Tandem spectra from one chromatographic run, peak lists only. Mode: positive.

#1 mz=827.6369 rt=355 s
|| peak_mz || intensity ||
|| 355.259 || 21 ||
|| 357.279 || 58 ||
|| 358.282 || 17 ||
|| 373.272 || 100 ||
|| 374.279 || 15 ||
|| 391.287 || 30 ||
|| 392.286 || 19 ||
|| 399.323 || 20 ||
|| 400.331 || 14 ||
|| 417.334 || 25 ||

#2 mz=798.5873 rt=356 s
|| peak_mz || intensity ||
|| 309.258 || 5 ||
|| 355.260 || 15 ||
|| 373.272 || 46 ||
|| 374.276 || 14 ||
|| 391.283 || 100 ||
|| 392.286 || 25 ||
|| 408.311 || 5 ||

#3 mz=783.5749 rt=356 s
|| peak_mz || intensity ||
|| 309.258 || 31 ||
|| 310.260 || 9 ||
|| 337.253 || 13 ||
|| 355.263 || 64 ||
|| 356.268 || 19 ||
|| 357.275 || 6 ||
|| 373.274 || 100 ||
|| 374.277 || 28 ||
|| 391.284 || 48 ||
|| 392.289 || 14 ||

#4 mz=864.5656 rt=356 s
|| peak_mz || intensity ||
|| 155.071 || 6 ||
|| 339.120 || 8 ||
|| 373.273 || 44 ||
|| 374.278 || 16 ||
|| 375.280 || 6 ||
|| 391.283 || 100 ||
|| 392.286 || 24 ||
|| 393.294 || 5 ||
|| 413.261 || 11 ||
|| 471.309 || 5 ||

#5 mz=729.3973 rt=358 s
|| peak_mz || intensity ||
|| 147.044 || 15 ||
|| 177.053 || 18 ||
|| 231.062 || 5 ||
|| 245.083 || 8 ||
|| 255.099 || 37 ||
|| 256.108 || 8 ||
|| 339.120 || 100 ||
|| 340.122 || 12 ||
|| 341.127 || 5 ||

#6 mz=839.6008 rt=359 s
|| peak_mz || intensity ||
|| 309.252 || 21 ||
|| 355.261 || 52 ||
|| 357.279 || 26 ||
|| 369.131 || 24 ||
|| 373.271 || 100 ||
|| 374.276 || 43 ||
|| 391.281 || 96 ||
|| 395.297 || 24 ||
|| 431.310 || 18 ||
|| 471.304 || 41 ||

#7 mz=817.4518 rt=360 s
|| peak_mz || intensity ||
|| 175.073 || 10 ||
|| 177.053 || 30 ||
|| 178.055 || 7 ||
|| 219.065 || 13 ||
|| 245.080 || 26 ||
|| 285.109 || 43 ||
|| 286.112 || 6 ||
|| 299.124 || 5 ||
|| 369.132 || 100 ||
|| 370.133 || 25 ||

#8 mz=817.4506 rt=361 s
|| peak_mz || intensity ||
|| 175.074 || 8 ||
|| 177.054 || 30 ||
|| 219.061 || 4 ||
|| 245.079 || 21 ||
|| 246.081 || 5 ||
|| 253.089 || 5 ||
|| 285.109 || 37 ||
|| 286.113 || 5 ||
|| 369.130 || 100 ||
|| 370.136 || 17 ||

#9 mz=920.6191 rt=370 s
|| peak_mz || intensity ||
|| 309.250 || 9 ||
|| 355.260 || 21 ||
|| 373.272 || 22 ||
|| 374.272 || 7 ||
|| 492.307 || 41 ||
|| 493.311 || 24 ||
|| 510.321 || 21 ||
|| 526.312 || 100 ||
|| 527.318 || 35 ||
|| 528.325 || 19 ||

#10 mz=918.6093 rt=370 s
|| peak_mz || intensity ||
|| 309.258 || 7 ||
|| 355.260 || 11 ||
|| 373.271 || 12 ||
|| 492.307 || 6 ||
|| 526.314 || 100 ||
|| 527.318 || 31 ||
|| 528.320 || 6 ||

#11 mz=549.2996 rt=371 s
|| peak_mz || intensity ||
|| 136.111 || 17 ||
|| 180.100 || 100 ||
|| 181.107 || 13 ||
|| 259.175 || 17 ||
|| 299.172 || 15 ||
|| 303.166 || 40 ||
|| 512.260 || 7 ||
|| 530.284 || 20 ||
|| 531.297 || 8 ||
|| 549.298 || 77 ||

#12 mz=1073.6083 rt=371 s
|| peak_mz || intensity ||
|| 155.065 || 11 ||
|| 526.315 || 16 ||
|| 527.315 || 9 ||
|| 528.323 || 4 ||
|| 548.298 || 100 ||
|| 549.301 || 39 ||
|| 550.303 || 6 ||

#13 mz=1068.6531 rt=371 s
|| peak_mz || intensity ||
|| 155.067 || 7 ||
|| 156.078 || 5 ||
|| 173.077 || 5 ||
|| 275.021 || 5 ||
|| 526.310 || 100 ||
|| 527.315 || 33 ||
|| 528.313 || 6 ||
|| 543.349 || 6 ||
|| 548.292 || 53 ||
|| 549.306 || 11 ||

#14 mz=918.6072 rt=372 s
|| peak_mz || intensity ||
|| 309.256 || 6 ||
|| 337.250 || 4 ||
|| 355.259 || 16 ||
|| 373.270 || 15 ||
|| 374.273 || 6 ||
|| 492.297 || 7 ||
|| 526.311 || 100 ||
|| 527.319 || 25 ||
|| 528.317 || 5 ||

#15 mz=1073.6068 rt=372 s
|| peak_mz || intensity ||
|| 173.078 || 4 ||
|| 206.108 || 5 ||
|| 306.277 || 10 ||
|| 307.282 || 5 ||
|| 478.296 || 4 ||
|| 526.310 || 11 ||
|| 527.324 || 6 ||
|| 548.296 || 100 ||
|| 549.305 || 31 ||
|| 550.299 || 5 ||

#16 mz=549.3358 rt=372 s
|| peak_mz || intensity ||
|| 136.110 || 66 ||
|| 180.101 || 100 ||
|| 181.104 || 18 ||
|| 259.178 || 29 ||
|| 299.170 || 22 ||
|| 300.179 || 17 ||
|| 303.170 || 21 ||
|| 424.270 || 18 ||
|| 530.286 || 47 ||
|| 531.289 || 17 ||

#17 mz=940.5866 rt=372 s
|| peak_mz || intensity ||
|| 155.065 || 6 ||
|| 303.163 || 8 ||
|| 304.208 || 6 ||
|| 339.258 || 7 ||
|| 494.313 || 9 ||
|| 526.312 || 17 ||
|| 548.297 || 100 ||
|| 549.302 || 33 ||
|| 550.307 || 14 ||
|| 553.213 || 7 ||

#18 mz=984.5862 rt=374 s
|| peak_mz || intensity ||
|| 494.323 || 100 ||
|| 495.326 || 32 ||
|| 496.332 || 6 ||
|| 512.331 || 20 ||
|| 513.338 || 10 ||

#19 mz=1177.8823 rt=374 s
|| peak_mz || intensity ||
|| 357.275 || 74 ||
|| 358.278 || 19 ||
|| 375.285 || 37 ||
|| 376.289 || 10 ||
|| 393.295 || 6 ||
|| 767.577 || 10 ||
|| 768.581 || 5 ||
|| 785.588 || 100 ||
|| 786.591 || 64 ||
|| 787.594 || 17 ||

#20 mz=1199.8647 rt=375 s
|| peak_mz || intensity ||
|| 415.278 || 94 ||
|| 416.281 || 24 ||
|| 417.286 || 4 ||
|| 433.289 || 16 ||
|| 434.293 || 4 ||
|| 807.569 || 100 ||
|| 808.572 || 52 ||
|| 809.576 || 15 ||

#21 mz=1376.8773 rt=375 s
|| peak_mz || intensity ||
|| 494.324 || 100 ||
|| 495.324 || 34 ||
|| 512.336 || 48 ||
|| 513.339 || 10 ||
|| 785.591 || 16 ||
|| 886.614 || 15 ||
|| 904.626 || 26 ||
|| 905.631 || 20 ||
|| 984.590 || 24 ||
|| 985.593 || 13 ||

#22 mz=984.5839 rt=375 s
|| peak_mz || intensity ||
|| 494.323 || 100 ||
|| 495.322 || 29 ||
|| 496.326 || 9 ||
|| 512.334 || 23 ||
|| 513.336 || 11 ||

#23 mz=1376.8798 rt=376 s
|| peak_mz || intensity ||
|| 357.279 || 13 ||
|| 494.324 || 100 ||
|| 495.326 || 36 ||
|| 512.336 || 49 ||
|| 513.331 || 17 ||
|| 886.622 || 17 ||
|| 904.632 || 26 ||
|| 905.621 || 21 ||
|| 984.582 || 20 ||
|| 985.594 || 17 ||

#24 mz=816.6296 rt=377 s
|| peak_mz || intensity ||
|| 357.275 || 14 ||
|| 358.281 || 8 ||
|| 368.124 || 4 ||
|| 385.308 || 6 ||
|| 423.235 || 6 ||
|| 423.266 || 4 ||
|| 424.338 || 100 ||
|| 425.344 || 15 ||
|| 427.193 || 5 ||

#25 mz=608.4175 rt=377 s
|| peak_mz || intensity ||
|| 129.090 || 4 ||
|| 231.097 || 5 ||
|| 339.265 || 4 ||
|| 357.275 || 100 ||
|| 358.279 || 31 ||
|| 359.277 || 9 ||
|| 431.259 || 5 ||
|| 449.254 || 9 ||

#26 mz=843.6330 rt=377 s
|| peak_mz || intensity ||
|| 357.277 || 20 ||
|| 358.274 || 5 ||
|| 397.309 || 100 ||
|| 398.311 || 36 ||
|| 399.310 || 6 ||
|| 415.319 || 90 ||
|| 416.321 || 29 ||

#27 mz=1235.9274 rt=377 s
|| peak_mz || intensity ||
|| 357.273 || 10 ||
|| 397.310 || 15 ||
|| 415.318 || 100 ||
|| 416.320 || 26 ||
|| 433.332 || 8 ||
|| 785.592 || 7 ||
|| 825.627 || 9 ||
|| 843.635 || 49 ||
|| 844.638 || 31 ||
|| 845.640 || 9 ||

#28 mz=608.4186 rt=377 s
|| peak_mz || intensity ||
|| 123.082 || 6 ||
|| 135.122 || 5 ||
|| 339.271 || 10 ||
|| 357.278 || 100 ||
|| 358.283 || 24 ||
|| 359.282 || 8 ||
|| 412.273 || 5 ||
|| 449.253 || 8 ||
|| 467.272 || 11 ||
|| 492.309 || 6 ||

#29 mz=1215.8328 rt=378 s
|| peak_mz || intensity ||
|| 155.068 || 16 ||
|| 173.076 || 8 ||
|| 357.275 || 7 ||
|| 383.332 || 14 ||
|| 431.255 || 56 ||
|| 432.251 || 16 ||
|| 823.534 || 100 ||
|| 824.540 || 48 ||
|| 825.533 || 20 ||
|| 826.543 || 8 ||

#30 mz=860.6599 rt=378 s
|| peak_mz || intensity ||
|| 397.308 || 45 ||
|| 398.312 || 15 ||
|| 415.317 || 89 ||
|| 416.319 || 23 ||
|| 417.321 || 5 ||
|| 433.328 || 4 ||
|| 468.366 || 100 ||
|| 469.370 || 24 ||
|| 470.375 || 5 ||
|| 473.320 || 11 ||

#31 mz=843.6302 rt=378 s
|| peak_mz || intensity ||
|| 357.274 || 17 ||
|| 397.304 || 100 ||
|| 398.309 || 30 ||
|| 399.310 || 6 ||
|| 415.315 || 92 ||
|| 416.319 || 26 ||
|| 417.324 || 5 ||

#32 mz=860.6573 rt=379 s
|| peak_mz || intensity ||
|| 397.307 || 52 ||
|| 398.309 || 16 ||
|| 415.316 || 91 ||
|| 416.321 || 27 ||
|| 433.326 || 5 ||
|| 468.364 || 100 ||
|| 469.367 || 23 ||
|| 470.368 || 6 ||
|| 473.322 || 18 ||

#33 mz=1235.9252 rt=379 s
|| peak_mz || intensity ||
|| 357.276 || 13 ||
|| 375.285 || 11 ||
|| 397.304 || 24 ||
|| 415.317 || 100 ||
|| 416.321 || 47 ||
|| 433.329 || 17 ||
|| 825.623 || 9 ||
|| 843.631 || 67 ||
|| 844.634 || 36 ||
|| 845.638 || 8 ||

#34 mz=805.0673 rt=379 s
|| peak_mz || intensity ||
|| 357.277 || 18 ||
|| 358.282 || 4 ||
|| 408.307 || 5 ||
|| 413.264 || 100 ||
|| 414.270 || 30 ||
|| 415.279 || 82 ||
|| 416.282 || 14 ||
|| 433.289 || 12 ||

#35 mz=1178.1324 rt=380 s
|| peak_mz || intensity ||
|| 357.351 || 100 ||
|| 358.355 || 28 ||
|| 375.365 || 46 ||
|| 376.365 || 13 ||
|| 393.376 || 8 ||
|| 767.740 || 6 ||
|| 783.738 || 7 ||
|| 785.756 || 55 ||
|| 786.755 || 28 ||
|| 787.763 || 9 ||

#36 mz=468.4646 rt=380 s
|| peak_mz || intensity ||
|| 107.109 || 7 ||
|| 159.148 || 17 ||
|| 199.187 || 10 ||
|| 213.207 || 11 ||
|| 227.224 || 14 ||
|| 255.262 || 9 ||
|| 287.256 || 11 ||
|| 397.391 || 100 ||
|| 398.393 || 22 ||
|| 415.409 || 11 ||

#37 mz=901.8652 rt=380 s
|| peak_mz || intensity ||
|| 397.391 || 77 ||
|| 398.393 || 20 ||
|| 415.404 || 100 ||
|| 416.410 || 28 ||

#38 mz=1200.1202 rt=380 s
|| peak_mz || intensity ||
|| 155.102 || 20 ||
|| 205.150 || 21 ||
|| 413.349 || 100 ||
|| 414.354 || 20 ||
|| 415.365 || 61 ||
|| 416.368 || 26 ||
|| 433.385 || 15 ||
|| 807.740 || 46 ||
|| 808.744 || 17 ||
|| 809.750 || 14 ||

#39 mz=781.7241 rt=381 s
|| peak_mz || intensity ||
|| 215.223 || 4 ||
|| 337.320 || 10 ||
|| 339.337 || 9 ||
|| 355.335 || 28 ||
|| 356.341 || 6 ||
|| 357.350 || 100 ||
|| 358.355 || 13 ||
|| 373.348 || 22 ||

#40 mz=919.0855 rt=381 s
|| peak_mz || intensity ||
|| 397.474 || 35 ||
|| 398.476 || 11 ||
|| 415.492 || 83 ||
|| 416.497 || 19 ||
|| 468.562 || 100 ||
|| 469.565 || 32 ||
|| 492.513 || 18 ||
|| 510.532 || 16 ||
|| 511.537 || 9 ||
|| 528.552 || 9 ||

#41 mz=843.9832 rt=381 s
|| peak_mz || intensity ||
|| 357.426 || 14 ||
|| 397.474 || 98 ||
|| 398.478 || 32 ||
|| 415.493 || 100 ||
|| 416.496 || 27 ||

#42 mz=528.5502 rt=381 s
|| peak_mz || intensity ||
|| 135.174 || 42 ||
|| 147.178 || 38 ||
|| 161.198 || 64 ||
|| 175.220 || 55 ||
|| 177.199 || 67 ||
|| 201.245 || 62 ||
|| 215.268 || 44 ||
|| 236.189 || 95 ||
|| 339.408 || 91 ||
|| 492.514 || 100 ||

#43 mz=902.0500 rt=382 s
|| peak_mz || intensity ||
|| 397.474 || 62 ||
|| 398.478 || 16 ||
|| 415.492 || 100 ||
|| 416.495 || 24 ||
|| 417.499 || 7 ||

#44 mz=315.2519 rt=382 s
|| peak_mz || intensity ||
|| 105.077 || 98 ||
|| 106.082 || 9 ||
|| 131.104 || 5 ||
|| 142.133 || 12 ||
|| 149.121 || 100 ||
|| 150.124 || 13 ||
|| 169.133 || 7 ||
|| 170.136 || 9 ||

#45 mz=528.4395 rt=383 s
|| peak_mz || intensity ||
|| 135.144 || 50 ||
|| 147.147 || 40 ||
|| 149.163 || 44 ||
|| 175.181 || 63 ||
|| 177.164 || 79 ||
|| 201.205 || 68 ||
|| 215.222 || 71 ||
|| 236.140 || 100 ||
|| 339.333 || 64 ||
|| 492.411 || 77 ||

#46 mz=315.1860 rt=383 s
|| peak_mz || intensity ||
|| 105.056 || 100 ||
|| 105.096 || 4 ||
|| 106.060 || 7 ||
|| 109.122 || 5 ||
|| 141.098 || 8 ||
|| 142.103 || 6 ||
|| 149.090 || 88 ||
|| 150.091 || 13 ||
|| 169.097 || 7 ||

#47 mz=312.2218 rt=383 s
|| peak_mz || intensity ||
|| 105.054 || 32 ||
|| 115.077 || 8 ||
|| 131.076 || 10 ||
|| 141.098 || 100 ||
|| 142.101 || 8 ||
|| 149.089 || 30 ||
|| 169.098 || 63 ||
|| 170.102 || 14 ||
|| 199.117 || 11 ||
|| 227.116 || 16 ||

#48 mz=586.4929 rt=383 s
|| peak_mz || intensity ||
|| 145.130 || 33 ||
|| 159.148 || 32 ||
|| 213.206 || 19 ||
|| 227.223 || 27 ||
|| 241.243 || 21 ||
|| 253.246 || 23 ||
|| 278.191 || 35 ||
|| 379.376 || 37 ||
|| 532.452 || 100 ||
|| 533.453 || 42 ||

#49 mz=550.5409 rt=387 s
|| peak_mz || intensity ||
|| 97.103 || 1 ||
|| 109.108 || 1 ||
|| 123.135 || 2 ||
|| 397.436 || 3 ||
|| 492.508 || 3 ||
|| 514.505 || 2 ||
|| 532.520 || 21 ||
|| 533.521 || 7 ||
|| 548.492 || 2 ||
|| 550.539 || 100 ||

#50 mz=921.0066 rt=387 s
|| peak_mz || intensity ||
|| 339.405 || 5 ||
|| 492.511 || 100 ||
|| 493.515 || 37 ||
|| 494.525 || 7 ||
|| 510.530 || 69 ||
|| 511.534 || 24 ||
|| 512.527 || 5 ||
|| 528.547 || 90 ||
|| 529.549 || 24 ||
|| 530.554 || 6 ||

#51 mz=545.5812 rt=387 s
|| peak_mz || intensity ||
|| 135.172 || 13 ||
|| 177.198 || 13 ||
|| 229.251 || 10 ||
|| 236.190 || 18 ||
|| 243.272 || 13 ||
|| 321.393 || 18 ||
|| 339.405 || 51 ||
|| 492.514 || 100 ||
|| 493.516 || 46 ||
|| 494.527 || 10 ||

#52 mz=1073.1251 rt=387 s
|| peak_mz || intensity ||
|| 492.513 || 24 ||
|| 493.515 || 7 ||
|| 510.529 || 28 ||
|| 511.532 || 8 ||
|| 528.546 || 84 ||
|| 529.554 || 37 ||
|| 530.555 || 6 ||
|| 550.538 || 100 ||

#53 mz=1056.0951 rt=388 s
|| peak_mz || intensity ||
|| 492.513 || 53 ||
|| 493.517 || 17 ||
|| 510.532 || 54 ||
|| 511.535 || 17 ||
|| 528.550 || 100 ||
|| 529.554 || 37 ||
|| 530.557 || 7 ||

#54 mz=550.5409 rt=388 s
|| peak_mz || intensity ||
|| 149.193 || 2 ||
|| 231.263 || 2 ||
|| 492.510 || 3 ||
|| 494.522 || 2 ||
|| 514.508 || 2 ||
|| 532.521 || 20 ||
|| 533.520 || 6 ||
|| 534.528 || 2 ||
|| 548.499 || 4 ||
|| 550.538 || 100 ||

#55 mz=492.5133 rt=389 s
|| peak_mz || intensity ||
|| 133.160 || 34 ||
|| 147.177 || 34 ||
|| 159.182 || 38 ||
|| 161.200 || 52 ||
|| 201.245 || 36 ||
|| 215.267 || 47 ||
|| 218.166 || 35 ||
|| 236.188 || 100 ||
|| 339.411 || 35 ||
|| 492.517 || 38 ||

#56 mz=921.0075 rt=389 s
|| peak_mz || intensity ||
|| 177.189 || 4 ||
|| 339.408 || 7 ||
|| 492.515 || 100 ||
|| 493.519 || 32 ||
|| 510.534 || 60 ||
|| 511.536 || 15 ||
|| 528.553 || 84 ||
|| 529.555 || 28 ||
|| 530.561 || 8 ||
|| 550.542 || 6 ||

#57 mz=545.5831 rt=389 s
|| peak_mz || intensity ||
|| 154.113 || 8 ||
|| 201.247 || 10 ||
|| 215.267 || 11 ||
|| 229.285 || 8 ||
|| 236.187 || 20 ||
|| 321.389 || 17 ||
|| 339.409 || 29 ||
|| 340.413 || 9 ||
|| 492.513 || 100 ||
|| 493.517 || 30 ||

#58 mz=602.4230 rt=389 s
|| peak_mz || intensity ||
|| 278.187 || 71 ||
|| 279.190 || 33 ||
|| 392.279 || 56 ||
|| 394.295 || 100 ||
|| 395.295 || 34 ||
|| 410.298 || 95 ||
|| 412.310 || 62 ||
|| 438.303 || 81 ||
|| 456.320 || 45 ||
|| 472.305 || 50 ||

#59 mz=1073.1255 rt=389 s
|| peak_mz || intensity ||
|| 492.511 || 27 ||
|| 493.517 || 8 ||
|| 510.533 || 25 ||
|| 511.539 || 10 ||
|| 528.548 || 100 ||
|| 529.554 || 24 ||
|| 530.557 || 6 ||
|| 550.539 || 87 ||
|| 551.546 || 4 ||

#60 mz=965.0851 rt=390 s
|| peak_mz || intensity ||
|| 155.135 || 8 ||
|| 177.187 || 9 ||
|| 433.515 || 10 ||
|| 492.515 || 98 ||
|| 493.518 || 39 ||
|| 510.535 || 58 ||
|| 511.536 || 17 ||
|| 528.549 || 100 ||
|| 529.551 || 40 ||
|| 530.566 || 9 ||

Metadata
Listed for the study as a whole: Homo sapiens, Bacteria
MS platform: Orbitrap Fusion
Preparation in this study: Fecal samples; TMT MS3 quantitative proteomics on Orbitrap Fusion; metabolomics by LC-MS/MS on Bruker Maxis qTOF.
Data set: UC Severity Multiomics MSV000082094
